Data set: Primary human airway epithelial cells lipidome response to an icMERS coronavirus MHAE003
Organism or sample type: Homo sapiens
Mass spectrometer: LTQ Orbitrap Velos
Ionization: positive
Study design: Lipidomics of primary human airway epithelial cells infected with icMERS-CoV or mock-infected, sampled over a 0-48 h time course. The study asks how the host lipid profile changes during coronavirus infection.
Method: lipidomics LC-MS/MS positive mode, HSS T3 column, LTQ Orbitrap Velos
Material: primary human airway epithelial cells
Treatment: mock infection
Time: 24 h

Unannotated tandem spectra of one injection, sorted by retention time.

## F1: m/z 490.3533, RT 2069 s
MZ height
431.3855 10000
109.1013 9009
273.1143 6371
287.1652 6263
324.3276 5871
100.1123 5017
472.3840 4909
460.4708 4754
95.0853 3959
432.3900 3640
434.7168 3123
98.0965 2931
227.1013 2886
122.1041 2851
133.0853 2815

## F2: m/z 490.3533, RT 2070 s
MZ height
473.4880 10000
273.1760 2495
472.7104 2235
455.4095 2085
329.2733 1022
471.8742 1013
432.4737 369
434.4568 281
391.4182 271
347.3260 241
405.3534 229

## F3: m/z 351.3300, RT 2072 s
MZ height
333.4142 10000
249.2857 1152
281.3059 1035
253.2369 982
239.2783 922
225.2366 908
165.1992 706
221.2776 699
211.2012 683
295.3090 625
197.1865 622
293.3625 574
109.1028 451
169.2085 375
111.1486 362
263.2585 351
155.1850 309
191.2425 264
125.0987 249
139.1803 208

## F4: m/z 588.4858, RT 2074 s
MZ height
570.5646 10000
543.5047 9501
571.6266 7037
580.0748 6980
530.6188 3781
528.2484 3439
553.5942 2207
503.4803 2079
476.5584 1884
525.5133 1535
531.6307 995
529.2687 981
322.1118 959
458.4242 887
475.4958 841
544.7000 833
532.7113 802
558.9463 780
558.2513 755
489.5302 667
513.5546 646
413.7596 631
506.7670 620
462.5604 615
567.9269 608
233.2407 607
560.6187 579
504.3731 575

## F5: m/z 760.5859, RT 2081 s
MZ height
184.1033 10000
742.6743 2854
743.7249 2418
575.7660 1561
505.2497 1346
617.6842 1013
724.7623 806
726.7473 726
184.9214 642
504.3276 608
281.1629 602
503.2979 511
431.3210 386
283.1581 370
619.8093 337
282.1660 294
700.5404 293
429.2841 288
725.6556 271
749.4775 240
752.0027 235
516.8397 210

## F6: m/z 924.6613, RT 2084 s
MZ height
227.2368 10000
907.7723 2056
227.8591 1194
487.4973 614
531.5632 417
359.3680 304

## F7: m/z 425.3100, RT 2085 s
MZ height
369.4179 10000
341.3830 2199
219.2083 1275
233.2915 906
313.3773 868
155.2021 822
141.1544 726
267.3266 511
156.1773 373
370.2860 360
149.1730 315
309.3468 236
124.0861 216
301.3691 214

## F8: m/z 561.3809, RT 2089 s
MZ height
543.7512 10000
542.7303 2642
503.6674 2607
441.5312 2120
515.6094 1511
501.7108 1393
544.5986 1174
505.5750 1173
529.7109 874
525.7015 872
498.5934 867
497.5588 834
504.5474 798
517.6528 692
531.6304 651
502.5639 604
526.5937 576
514.7983 457
445.5297 388
416.6994 349
419.7190 346
440.1304 315
518.6074 315
506.3934 314
485.5128 311
476.5220 311
447.7426 310
477.5699 302

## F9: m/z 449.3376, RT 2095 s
MZ height
431.4890 10000
389.4594 2410
393.3659 1411
391.6561 1288
432.4126 900
375.4008 862
392.4812 743
433.3402 432
421.5095 396
390.7336 293
379.4286 225
193.2301 208
211.2465 206
177.1862 205
155.1967 203
335.3039 203

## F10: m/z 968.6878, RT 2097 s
MZ height
227.2006 10000
283.2634 1890
171.1380 1724
111.0442 219

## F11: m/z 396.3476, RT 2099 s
MZ height
142.1334 10000
368.4337 1232
114.1082 956
191.1755 338
338.3575 329
125.1187 240
193.2476 234
109.1494 231

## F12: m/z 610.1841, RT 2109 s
MZ height
355.0700 10000
285.0097 3457
221.0842 2583
299.0619 2384
149.0449 1776
239.0948 1720
281.0512 1182
415.0365 1022
400.9847 991
418.9955 900
167.0554 631
344.9763 529
225.0427 258
489.0551 202

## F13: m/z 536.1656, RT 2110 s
MZ height
299.0620 10000
281.0514 5396
149.0450 4504
415.0368 4307
344.9767 2079
167.0555 1802
359.0287 1647
223.0635 1037
221.0844 928
341.0179 662
239.0951 533
225.0430 441
140.1433 346
326.9650 311
503.1052 293
499.4513 218

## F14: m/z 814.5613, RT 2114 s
MZ height
629.8102 10000
796.9121 7202
780.9189 1923
184.1718 1854
778.8307 1562
729.5225 1350
673.8788 1332
607.8714 953
797.9971 937
702.8494 922
755.8418 866
727.8490 861
716.9196 692
754.8278 658
628.8159 521
208.2163 489
700.7906 471
771.7544 460
792.8423 424
660.7979 359
769.3352 357
756.7482 340
753.3041 315
655.8196 313
691.9396 284
799.9069 284
712.9458 263
733.4551 255

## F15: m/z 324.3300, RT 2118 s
MZ height
289.3535 10000
306.3523 3809
149.1814 1793
308.2286 660
305.6811 596
185.2069 462
292.3635 408
128.0089 391
129.1057 363
296.7867 336
195.2302 311
156.1872 263
124.1213 249

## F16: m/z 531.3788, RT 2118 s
MZ height
377.1876 10000
433.2495 2312
419.1976 2185
321.1248 1763
227.0831 736
363.1360 451
475.2589 396
269.0932 374
109.1013 217

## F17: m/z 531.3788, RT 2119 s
MZ height
475.4180 10000
419.3555 815
489.4568 532
476.2855 312

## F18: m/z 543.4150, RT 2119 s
MZ height
342.3270 10000
341.3240 9214
343.3301 6382
123.1168 4045
340.3213 3057
124.1200 2712
285.2696 928
284.2656 778
125.1236 648
283.2633 607
368.3423 562
286.2735 458
500.3165 421
369.3442 421
302.2953 336
301.2948 325
102.0916 298
106.9122 218

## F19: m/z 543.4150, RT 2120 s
MZ height
343.4093 10000
525.6541 7448
487.3300 4117
500.5128 2853
526.6527 2159
483.5181 2139
284.3189 2121
423.4395 1277
508.5016 1164
485.4306 952
422.5035 780
458.5174 731
498.4324 703
507.5747 689
467.5463 676
524.8718 665
501.4455 641
499.3882 568
471.3947 567
513.2438 534
241.2610 458
243.2920 420
511.9690 416
493.3937 378
389.6668 372
484.5049 334
415.4834 327
191.1826 312

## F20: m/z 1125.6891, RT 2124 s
MZ height
1107.8691 10000
1108.9814 8748
818.2213 7672
1067.8142 6667
963.8264 6403
1023.5726 6205
1082.2319 6161
1040.5725 4951
1080.9031 4371
945.8192 3726
907.9086 3688
1066.0110 3663
1038.7141 3482
1057.8492 3158
1079.5334 3144
843.0619 2805
1015.2318 2540
826.7805 2536
819.9313 2363
681.4108 2324
801.9447 2158
995.7635 2094
1090.9127 1792
951.9243 1627
643.4226 1591
898.6890 1458
876.3147 1226
520.7858 1185

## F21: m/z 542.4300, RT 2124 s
MZ height
542.4310 10000
341.3241 6113
342.3270 4570
340.3211 3132
123.1169 2935
124.1202 1433
301.2930 520
284.2665 471
300.2896 273
367.3397 244
283.2627 241
368.3422 236
285.2693 213
125.1230 207
302.2970 201
424.4055 156
241.1430 124

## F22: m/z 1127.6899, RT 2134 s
MZ height
1091.9958 10000
1078.8130 8694
543.8513 6342
847.7257 5874
1031.1270 5569
981.3607 4600
618.8760 4597
951.9233 4427
1118.7217 4324
682.5969 3428
1109.5980 3412
1096.6368 3353
1026.6600 2994
914.7152 2941
688.5601 2889
1006.5944 2864
1066.9052 2800
1042.9279 2737
1067.7129 2555
917.7861 2459
1082.5015 2357
1074.4526 1989
980.7478 1905
601.7248 1895
908.9514 1798
793.8740 1791
1058.0576 1746
830.9939 1712

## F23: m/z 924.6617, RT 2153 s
MZ height
227.2004 10000
283.2632 1703
171.1378 1451
111.0441 241

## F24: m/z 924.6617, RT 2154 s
MZ height
227.2893 10000
907.9016 1594
906.6962 404
839.5686 229

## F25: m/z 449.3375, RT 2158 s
MZ height
391.4477 10000
393.4800 4315
405.4795 4179
392.7123 2963
421.8584 2782
377.4534 2726
440.9398 2618
193.1892 2592
404.4909 2461
433.3570 2423
163.1891 2370
414.6594 1849
364.8631 1674
369.3779 1546
179.2260 1512
125.1351 1425
396.3997 1390
319.6897 1384
373.6717 1253

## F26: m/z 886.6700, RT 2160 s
MZ height
227.2004 10000
228.2038 6133
229.2066 1638
199.1691 300
255.2312 214
799.5228 209

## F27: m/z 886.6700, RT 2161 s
MZ height
228.2751 10000
799.8615 2992
869.9822 2575
795.6992 2138
229.2784 2130
868.8776 1785
626.8345 1338
701.9568 1097
256.2825 1024
827.9058 612
823.8356 435
801.9427 389
808.5869 318
387.4498 266
826.8119 265
562.5889 261
404.9297 253
823.2141 232
728.7535 225
774.9973 224
766.7819 213
643.7363 213
627.6822 205
746.7855 201

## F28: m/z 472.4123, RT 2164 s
MZ height
455.4796 10000
248.2091 4214
453.6503 2212
416.4670 2072
386.3826 2053
437.4748 1311
387.3087 1211
230.2545 1068
463.8028 1068
346.3029 963
103.0891 782
408.8894 726
345.0438 674
428.4612 670
371.4110 631
204.2336 570
431.2909 561
285.3294 557
440.4767 555
430.5095 548
215.2431 490
438.9052 486
165.1573 470
435.4205 454
234.2550 418
307.3172 385

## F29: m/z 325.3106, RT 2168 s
MZ height
69.0722 10000
308.3733 7886
70.0894 3679
309.3725 3040
284.3537 1959
267.3092 1190
281.3482 823
240.2805 432
191.1667 415
138.0566 366
285.1206 359
141.1607 333
244.2895 284
186.1866 260
254.2521 260
171.1278 227
297.2731 207

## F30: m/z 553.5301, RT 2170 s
MZ height
535.6224 10000
536.5754 5308
497.4341 3596
493.4647 1987
496.5876 1788
534.8398 1720
495.5038 1581
479.5670 1040
517.7421 955
433.5288 939
469.3237 930
441.4998 867
477.4945 833
508.8423 803
465.4798 793
491.5892 715
521.6332 700
467.9874 643
395.3657 534
371.4516 530
476.7399 516
494.4936 502
281.3084 484
538.4196 472
489.4636 447
377.4337 439
367.3602 423
509.6014 423
